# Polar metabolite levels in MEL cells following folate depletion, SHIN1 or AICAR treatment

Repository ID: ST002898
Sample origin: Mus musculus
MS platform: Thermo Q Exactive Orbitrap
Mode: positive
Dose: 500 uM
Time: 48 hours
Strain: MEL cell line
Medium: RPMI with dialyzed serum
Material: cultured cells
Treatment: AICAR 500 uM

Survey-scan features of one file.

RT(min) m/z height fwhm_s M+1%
8.70 102.055 6.8e6 11 4
8.74 156.077 1.9e7 14 7
8.78 74.060 2.8e6 9 -
8.84 310.113 4.5e6 11 14
8.85 132.077 4.8e6 11 -
8.85 336.087 4.2e6 25 9
8.85 258.000 2.5e6 10 -
8.89 441.163 3.4e7 14 20
8.89 280.092 1.9e7 20 9
8.89 104.107 1.3e7 14 -
8.89 125.000 5.1e6 11 -
8.89 402.133 3.0e6 16 -
8.89 446.159 2.5e6 19 15
8.91 258.110 2.0e9 16 9
8.91 362.084 1.6e7 16 10
8.91 284.106 1.3e7 12 9
8.91 361.087 4.4e6 16 -
8.91 283.110 3.0e6 14 -
8.93 132.066 1.2e8 18 6
8.93 90.055 5.8e7 9 4
8.93 262.103 1.5e7 11 16
8.93 259.108 6.5e6 16 -
8.93 86.060 5.2e6 16 -
8.93 184.073 4.5e6 18 -
8.93 537.196 3.6e6 11 19
8.93 261.605 3.3e6 9 -
8.93 523.199 2.3e6 10 20
8.95 515.213 6.5e7 10 18
9.01 258.121 6.8e6 14 9
9.01 94.062 2.7e6 16 -
9.01 258.088 2.2e6 18 -
9.02 380.112 2.5e6 14 20
9.04 90.055 7.1e7 9 -
9.04 129.066 2.4e7 14 5
9.08 217.130 3.8e6 14 9
9.08 177.051 3.7e6 11 -
9.12 376.129 9.7e6 10 14
9.12 154.057 6.2e6 11 -
9.16 187.035 3.3e6 14 -
9.19 170.058 2.0e7 11 5
9.19 84.044 1.8e7 18 -
9.19 146.093 1.7e7 14 5
9.19 348.070 7.6e6 10 8
9.23 169.059 8.7e6 11 -
9.23 171.077 4.2e6 16 7
9.23 130.044 2.7e6 9 -
9.27 147.077 5.5e8 14 6
9.27 130.050 3.7e8 16 5
9.27 101.071 5.2e6 14 7
9.27 148.074 4.2e6 16 6
9.31 332.562 1.8e7 13 25
9.31 147.083 2.8e6 16 -
9.35 664.117 3.2e7 16 26
9.35 123.055 7.3e6 18 -
9.38 243.098 5.3e6 14 10
9.38 249.108 3.8e6 18 13
9.42 133.061 7.8e7 14 4
9.42 116.034 6.6e6 14 4
9.42 87.055 6.0e6 14 3
9.46 155.043 1.0e7 11 4
9.46 177.040 5.0e6 11 8
9.46 118.086 3.8e6 9 -
9.50 90.055 1.2e7 9 3
9.50 136.061 5.8e6 11 4
9.50 104.071 5.4e6 9 -
9.50 473.120 4.4e6 11 18
9.52 277.103 5.0e6 10 10
9.54 190.071 5.9e6 9 7
9.54 162.076 3.0e6 14 7
9.61 76.039 8.1e6 7 -
9.61 120.066 2.3e6 16 -
9.65 106.050 1.2e7 14 3
9.67 384.115 4.5e7 9 15
9.69 399.145 6.6e7 8 16
9.69 212.095 3.1e7 16 8
9.69 76.039 1.2e7 9 3
9.69 308.091 5.7e6 13 11
9.69 298.097 2.8e6 10 12
9.69 252.108 2.3e6 9 7
9.73 258.110 3.2e7 5 8
9.73 216.063 2.4e7 14 5
9.73 84.044 8.1e6 9 -
9.73 102.055 6.5e6 9 -
9.73 238.045 2.7e6 11 -
9.73 425.045 2.3e6 11 17
9.80 148.061 4.4e8 14 6
9.80 130.050 8.9e7 16 6
9.80 102.055 1.3e7 9 6
9.80 184.065 1.1e7 14 -
9.80 154.074 5.7e6 14 -
9.84 84.044 1.6e7 9 4
9.84 184.082 1.1e7 16 -
9.84 184.062 4.7e6 16 -
9.88 184.074 1.6e9 20 5
9.88 367.139 2.1e8 12 11
9.88 206.055 9.3e6 20 6
9.88 185.071 5.5e6 18 -
9.88 125.000 5.3e6 20 -
9.88 550.206 4.7e6 9 -
9.91 184.066 1.2e7 11 -
9.91 389.121 3.6e6 11 12
9.91 184.060 2.9e6 14 -
9.91 88.039 2.5e6 7 -
9.95 427.106 7.9e6 14 13
9.95 116.034 4.6e6 9 -
9.95 104.107 2.3e6 36 -
9.99 134.045 5.2e7 11 4
9.99 262.051 3.6e7 26 4
9.99 88.039 6.1e6 9 5
10.03 139.055 2.5e6 11 -
10.07 184.083 4.7e6 29 -
10.10 428.037 1.1e7 15 12
10.16 522.136 1.4e7 15 15
10.18 339.070 2.8e8 11 10
10.18 677.133 2.3e7 11 23
10.18 361.052 5.7e6 15 9
10.18 120.066 4.2e6 23 -
10.18 110.035 4.0e6 11 -
10.18 417.047 3.2e6 12 11
10.18 322.043 2.4e6 10 10
10.20 489.115 9.9e6 9 18
10.22 166.071 1.3e8 23 6
10.25 245.113 1.2e7 14 11
10.25 204.087 3.2e6 14 9
10.29 608.090 7.0e6 14 20
10.29 205.082 3.5e6 14 9
10.33 324.059 2.9e6 11 9
10.33 615.154 2.8e6 14 24
10.45 231.098 1.4e7 14 10
10.45 147.077 3.3e6 46 -
10.45 241.031 3.0e6 12 6
10.48 257.234 3.9e6 37 14
10.48 118.086 3.6e6 68 7
10.48 249.045 2.9e6 14 -
10.56 349.055 2.4e6 12 11
10.60 230.066 2.3e6 16 10
10.64 260.197 4.6e6 15 13
10.64 262.103 3.2e6 11 11
10.68 130.050 3.5e6 37 5
10.69 314.108 3.8e6 11 11
10.73 338.077 1.4e7 10 8
10.75 308.091 6.2e6 45 12
10.75 239.139 2.2e6 184 13
10.79 171.113 2.7e6 205 -
10.83 203.053 2.8e6 11 -
10.87 136.062 2.3e6 9 -
10.94 570.999 4.5e6 14 27
10.94 246.061 3.7e6 16 9
10.96 529.970 8.1e6 11 24
10.98 508.003 1.3e8 14 12
10.98 261.072 3.6e6 10 10
11.02 737.995 5.1e6 11 31
11.06 136.062 2.9e7 16 6
11.13 226.056 6.4e7 18 6
11.13 314.108 5.5e6 14 11
11.13 393.078 3.5e6 11 13
11.15 442.064 2.2e6 15 15
11.17 231.011 1.7e7 20 7
11.21 366.097 8.9e6 10 12
11.24 291.130 2.4e6 10 9
11.28 199.033 6.8e6 11 5
11.28 203.150 2.5e6 16 9
11.32 177.051 3.4e7 11 6
11.32 134.045 1.7e7 14 7
11.32 159.040 4.7e6 11 6
11.36 375.140 2.8e6 16 13
11.40 243.072 8.5e6 16 9
11.40 110.035 4.6e6 16 4
11.41 375.115 4.8e8 15 14
11.41 397.097 2.9e6 12 14
11.41 427.095 2.3e6 12 16
11.51 242.642 9.5e6 16 25
11.62 231.011 1.3e7 14 7
11.66 308.091 4.1e6 20 12
11.74 340.081 1.1e7 10 10
11.74 290.098 3.4e6 14 10
11.74 323.069 2.4e6 10 24
11.76 262.051 2.3e6 46 4
11.78 118.086 3.3e6 34 -
11.85 635.142 2.6e6 16 -
11.93 307.083 1.3e8 14 25
11.93 613.159 1.1e8 14 25
11.93 308.081 1.1e7 13 27
11.93 310.087 7.1e6 14 20
11.97 619.167 5.3e6 14 21
12.00 499.003 1.9e7 13 10
12.00 464.097 2.7e6 28 17
12.00 520.971 2.6e6 11 24
12.08 484.976 3.6e6 14 10
12.08 502.003 3.4e6 14 10
12.16 189.160 4.3e6 16 10
12.16 308.091 2.8e6 39 -
12.16 338.065 2.5e6 9 18
12.20 212.095 2.8e7 127 7
12.27 215.016 9.3e6 14 7
12.37 483.992 3.2e6 14 10
12.58 161.129 5.1e6 14 7
12.87 328.057 2.8e6 12 11
12.93 306.076 4.2e7 12 11
13.01 523.998 7.6e6 15 -
